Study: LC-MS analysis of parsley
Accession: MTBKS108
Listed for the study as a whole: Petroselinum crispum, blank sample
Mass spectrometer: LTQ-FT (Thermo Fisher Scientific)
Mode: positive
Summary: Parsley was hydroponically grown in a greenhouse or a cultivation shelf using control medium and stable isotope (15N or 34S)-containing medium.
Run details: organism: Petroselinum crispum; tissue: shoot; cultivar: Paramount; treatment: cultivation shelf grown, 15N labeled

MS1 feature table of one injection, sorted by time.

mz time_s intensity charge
745.231 3262 3.6e4 1
1023.333 3267 1.7e5 1
473.143 3267 1.0e5 1
1027.307 3267 9.2e4 -
490.171 3267 8.4e4 -
519.582 3267 2.1e4 -
685.175 3272 8.6e4 -
731.255 3272 3.0e4 -
199.029 3272 2.0e4 -
664.277 3276 1.4e5 -
375.133 3276 7.6e4 -
541.209 3276 6.4e4 -
681.270 3276 5.8e4 -
647.268 3276 4.9e4 -
1124.116 3276 2.4e4 -
562.072 3276 2.2e4 -
679.254 3280 1.3e5 1
1083.430 3280 9.2e4 1
331.120 3280 2.3e4 -
581.260 3285 8.5e4 -
456.280 3285 6.4e4 -
324.207 3285 4.8e4 -
327.107 3285 3.0e4 -
877.276 3285 3.0e4 -
563.139 3295 7.3e4 -
379.232 3298 1.1e5 -
533.257 3298 8.0e4 -
549.231 3298 7.3e4 1
733.197 3298 7.2e4 -
511.274 3298 6.3e4 -
671.106 3298 4.8e4 -
1005.268 3301 1.6e5 1
217.180 3301 6.0e4 -
639.169 3301 3.5e4 -
937.371 3304 1.3e5 1
525.223 3304 1.2e5 1
947.222 3304 5.0e4 -
959.673 3304 4.0e4 -
425.298 3304 2.9e4 -
581.126 3307 1.1e5 1
656.095 3307 6.3e4 -
612.055 3307 5.6e4 1
712.130 3307 4.6e4 -
516.975 3307 4.0e4 -
471.224 3307 3.8e4 -
559.022 3307 2.4e4 -
597.100 3309 1.6e5 1
789.186 3309 1.5e5 -
471.149 3309 1.3e5 1
586.105 3309 1.1e5 2
954.249 3309 1.1e5 -
1011.276 3309 8.3e4 -
1171.202 3309 7.2e4 -
604.204 3309 5.3e4 -
1192.349 3309 4.1e4 1
955.237 3309 3.9e4 -
518.463 3309 3.1e4 -
563.836 3309 2.9e4 -
518.092 3309 2.5e4 -
585.239 3312 1.3e5 -
797.188 3312 5.3e4 -
615.127 3312 4.2e4 -
673.223 3312 3.7e4 -
847.228 3312 3.3e4 -
613.695 3312 2.4e4 -
583.099 3316 6.1e4 -
865.171 3316 6.0e4 -
1155.229 3316 4.8e4 -
436.123 3316 4.4e4 -
831.233 3321 1.2e5 1
1170.177 3321 4.5e4 -
566.159 3324 2.5e4 -
490.170 3331 1.0e5 1
647.264 3331 5.3e4 -
679.253 3336 1.4e5 1
418.207 3336 4.9e4 -
664.281 3336 4.3e4 -
491.233 3336 2.7e4 -
593.354 3341 4.5e4 -
1105.279 3352 8.5e4 -
670.097 3352 6.6e4 -
712.132 3355 1.1e5 -
636.664 3355 1.0e5 -
711.124 3355 9.2e4 -
944.246 3355 7.0e4 -
575.341 3355 4.9e4 -
1287.281 3358 9.7e4 -
587.255 3358 7.8e4 -
494.165 3360 1.9e5 -
1089.330 3360 1.3e5 -
925.284 3360 1.2e5 -
761.229 3360 1.1e5 -
923.713 3362 1.3e5 -
673.218 3362 9.5e4 -
599.178 3362 9.4e4 -
887.267 3362 8.3e4 -
676.222 3362 7.2e4 -
649.209 3367 2.0e5 -
615.127 3367 1.3e5 2
894.185 3367 9.6e4 -
748.639 3367 9.2e4 -
829.226 3367 7.9e4 -
665.170 3367 6.7e4 -
519.111 3367 5.1e4 -
1127.656 3369 1.0e5 -
291.086 3369 9.4e4 -
490.170 3372 1.6e5 -
562.073 3372 1.5e5 -
1048.309 3372 1.5e5 -
612.648 3372 1.2e5 -
830.211 3372 8.3e4 1
1125.879 3372 8.0e4 -
518.093 3372 7.8e4 -
703.189 3375 1.1e5 -
750.203 3379 1.7e5 -
562.953 3379 1.6e5 -
519.212 3379 1.6e5 -
147.044 3379 1.3e5 -
625.138 3381 2.1e5 -
1397.356 3381 1.0e5 -
395.058 3381 7.7e4 -
183.086 3384 1.4e5 -
359.076 3384 1.2e5 -
1201.282 3384 1.1e5 -
677.021 3384 1.1e5 -
643.150 3387 1.9e5 -
843.099 3387 1.7e5 -
607.127 3387 1.4e5 -
962.239 3387 1.4e5 -
747.088 3387 1.2e5 -
563.833 3387 1.0e5 -
225.097 3387 4.6e4 -
517.718 3389 1.9e5 -
1156.233 3389 1.5e5 -
962.251 3389 1.4e5 -
959.680 3389 1.1e5 -
1396.853 3389 1.1e5 -
598.105 3389 1.1e5 -
1127.644 3389 9.9e4 -
437.127 3392 1.7e5 -
516.973 3392 1.4e5 -
830.221 3392 1.2e5 -
705.179 3392 7.4e4 -
559.459 3392 7.4e4 -
771.177 3394 1.5e5 -
1120.613 3394 1.1e5 -
675.748 3394 1.1e5 -
1423.802 3394 7.7e4 -
1139.259 3396 1.4e5 1
857.185 3396 1.3e5 2
1171.194 3396 1.2e5 1
967.420 3396 1.0e5 -
1141.235 3396 8.4e4 -
395.035 3396 5.0e4 -
586.105 3399 2.0e5 2
581.127 3399 1.8e5 -
578.621 3399 5.7e4 -
613.063 3403 1.1e5 -
612.055 3403 7.7e4 -
634.263 3406 1.2e5 -
721.196 3406 1.1e5 -
471.149 3410 2.5e4 -
667.291 3414 1.5e5 -
665.277 3414 6.0e4 -
681.273 3418 3.1e4 -
589.155 3422 1.2e5 1
425.108 3422 4.6e4 -
207.086 3422 2.1e4 -
801.221 3426 7.8e4 -
324.207 3426 4.9e4 -
977.363 3430 4.7e4 -
673.221 3430 2.3e4 -
663.259 3435 1.3e5 1
803.216 3435 5.7e4 1
1249.321 3435 5.5e4 -
565.155 3435 4.7e4 1
831.236 3439 2.9e4 1
773.255 3443 2.4e4 -
682.167 3443 2.3e4 -
857.248 3449 1.6e5 1
503.152 3449 3.8e4 -
561.197 3449 2.5e4 -
515.212 3458 5.7e4 -
608.364 3458 3.9e4 -
634.211 3458 3.7e4 1
573.326 3458 2.6e4 -
613.317 3458 2.5e4 -
863.260 3463 1.1e5 1
605.254 3463 7.3e4 -
1065.374 3463 2.8e4 -
247.096 3468 1.1e5 -
665.233 3472 1.5e5 1
819.269 3472 6.2e4 -
741.250 3472 2.5e4 -
675.750 3472 2.0e4 -
962.295 3476 2.0e5 1
495.125 3476 5.9e4 -
573.069 3476 2.4e4 -
511.100 3478 8.3e4 -
945.276 3478 5.9e4 -
983.235 3478 5.1e4 -
533.296 3478 5.0e4 -
567.083 3478 2.6e4 -
1048.310 3478 2.4e4 -
453.139 3482 7.6e4 -
897.314 3482 6.2e4 1
801.221 3485 7.6e4 -
503.154 3485 2.7e4 -
705.243 3490 1.1e5 1
516.973 3490 2.9e4 -
653.161 3490 2.2e4 -
689.271 3495 9.4e4 -
683.286 3495 9.4e4 1
562.074 3495 2.4e4 -
977.360 3506 4.1e4 -
771.213 3510 8.2e4 -
821.282 3513 3.7e4 -
639.169 3513 2.8e4 -
671.402 3513 2.5e4 -
634.213 3517 1.4e5 1
453.139 3517 1.4e5 1
471.149 3517 1.3e5 1
681.270 3517 7.3e4 -
655.141 3517 4.3e4 -
533.295 3517 3.3e4 -
435.128 3517 2.0e4 -
665.277 3521 1.6e5 -
682.272 3521 7.7e4 -
494.165 3521 7.3e4 -
671.105 3521 5.4e4 -
843.095 3521 2.9e4 -
781.197 3525 1.9e5 1
962.250 3525 3.0e4 -
748.643 3525 2.2e4 -
663.259 3540 1.2e5 1
784.250 3540 6.2e4 2
845.287 3540 4.7e4 -
483.223 3540 3.6e4 -
646.267 3544 5.7e4 -
670.264 3544 2.1e4 -
671.262 3548 1.4e5 1
687.235 3548 1.2e5 1
765.223 3548 1.2e5 1
525.214 3548 9.0e4 1
779.356 3548 7.1e4 1
694.339 3548 4.2e4 -
861.279 3548 3.3e4 -
701.265 3551 3.9e4 -
1175.323 3551 3.1e4 -
697.263 3551 2.7e4 -
413.108 3555 9.1e4 -
654.091 3555 7.8e4 1
436.123 3555 7.0e4 1
597.099 3555 5.5e4 1
867.229 3555 2.0e4 -
801.260 3559 6.1e4 -
1134.309 3559 4.3e4 1
581.127 3559 3.5e4 -
311.221 3559 2.7e4 -
983.317 3562 1.7e5 1
1119.283 3566 2.6e4 -
979.378 3569 6.3e4 -
259.149 3569 2.8e4 -
653.156 3569 2.1e4 -
767.238 3574 6.0e4 -
789.193 3574 2.3e4 -
807.194 3578 3.7e4 -
860.273 3578 2.0e4 -
1117.279 3583 1.4e5 1
849.353 3583 1.1e5 -
951.345 3583 5.2e4 -
789.183 3583 2.4e4 -
953.236 3587 6.8e4 1
933.339 3587 5.8e4 -
953.229 3592 6.2e4 1
697.266 3599 2.9e4 -
249.206 3603 2.1e4 -
671.261 3607 2.0e5 1
647.284 3607 9.5e4 -
1335.521 3607 8.5e4 1
562.954 3607 5.6e4 -
962.248 3607 5.3e4 -
967.419 3607 4.8e4 -
614.743 3607 4.5e4 -
562.072 3607 4.3e4 -
673.215 3607 3.8e4 -
1124.122 3607 3.8e4 -
748.642 3607 3.4e4 -
959.673 3607 3.3e4 -
867.235 3607 3.3e4 -
518.836 3607 3.1e4 -
385.143 3607 2.1e4 -
525.214 3611 1.8e5 1
666.313 3611 1.8e5 1
1296.562 3611 1.4e5 -
493.188 3611 1.1e5 -
1314.584 3611 1.0e5 1
494.194 3611 8.7e4 -
1319.539 3611 8.5e4 1
676.239 3611 8.5e4 -
702.193 3611 8.2e4 -
616.257 3611 7.6e4 -
668.755 3611 7.3e4 -
517.717 3611 5.8e4 -
680.320 3611 5.7e4 -
372.616 3611 5.1e4 -
495.201 3611 5.1e4 -
516.971 3611 4.2e4 -
481.133 3611 3.8e4 -
649.048 3611 3.1e4 -
649.509 3611 3.0e4 -
518.467 3611 3.0e4 -
664.274 3611 2.9e4 -
518.090 3611 2.3e4 -
614.357 3614 7.7e4 -
681.272 3614 4.6e4 1
610.563 3614 3.3e4 -
364.631 3614 2.8e4 -
562.077 3614 2.8e4 -
779.355 3618 5.3e4 -
801.261 3618 3.9e4 -
632.247 3622 3.5e4 -
576.171 3622 2.4e4 -
998.510 3627 3.1e4 -
954.246 3627 2.6e4 -
735.278 3638 6.1e4 -
387.201 3638 5.8e4 -
749.225 3638 4.9e4 -
500.157 3638 3.7e4 -
964.385 3638 2.1e4 -
653.159 3643 2.1e4 -
611.300 3653 2.7e4 -
1037.348 3659 1.1e5 1
999.005 3676 3.2e4 -
793.383 3684 1.5e5 1
811.395 3684 8.5e4 -
828.422 3684 7.1e4 1
647.263 3684 3.0e4 -
439.358 3684 2.7e4 -
843.095 3687 2.6e4 -
348.274 3687 2.2e4 -
998.505 3690 3.3e4 1
259.149 3690 2.9e4 -
750.202 3709 2.5e4 -
313.237 3709 2.1e4 -
295.227 3715 2.5e4 -
677.024 3718 2.0e4 -
747.091 3726 2.3e4 -
663.258 3730 7.3e4 1
930.075 3730 2.5e4 -
561.197 3730 2.0e4 -
198.185 3735 3.1e4 -
929.881 3739 3.8e4 -
244.190 3743 8.1e4 -
226.180 3743 5.7e4 -
929.280 3743 4.5e4 -
899.872 3743 3.2e4 -
1161.368 3746 1.3e5 -
900.467 3746 7.2e4 -
929.480 3746 5.5e4 -
900.066 3746 5.4e4 1
900.266 3750 7.7e4 -
1126.330 3750 7.3e4 -
967.418 3750 2.7e4 -
1499.930 3750 2.4e4 -
929.080 3750 2.3e4 -
1124.591 3753 2.0e5 -
930.084 3753 3.1e4 -
929.680 3758 4.8e4 -
1126.592 3758 2.9e4 -
1161.849 3762 1.8e5 -
1161.610 3766 1.7e5 -
900.668 3766 6.1e4 -
900.869 3766 4.4e4 -
1162.076 3770 1.5e5 -
271.060 3774 5.6e4 -
763.243 3778 4.1e4 -
1037.497 3782 5.3e4 1
959.682 3795 2.1e4 -
843.097 3802 2.6e4 -
1339.357 3806 1.1e5 -
1339.675 3806 1.1e5 -
1340.646 3806 9.0e4 -
665.275 3806 5.8e4 -
681.271 3806 4.6e4 -
699.277 3806 2.5e4 -
647.263 3809 1.0e5 1
663.258 3809 9.4e4 1
1004.508 3809 7.9e4 2
1004.256 3809 5.5e4 -
679.256 3809 2.2e4 -
1004.007 3809 2.2e4 -
1341.310 3812 4.2e4 -
614.323 3817 4.0e4 -
691.259 3817 3.1e4 -
967.431 3817 2.3e4 -
1341.660 3822 3.4e4 -
517.718 3822 2.8e4 -
962.240 3822 2.6e4 -
1004.759 3827 8.8e4 2
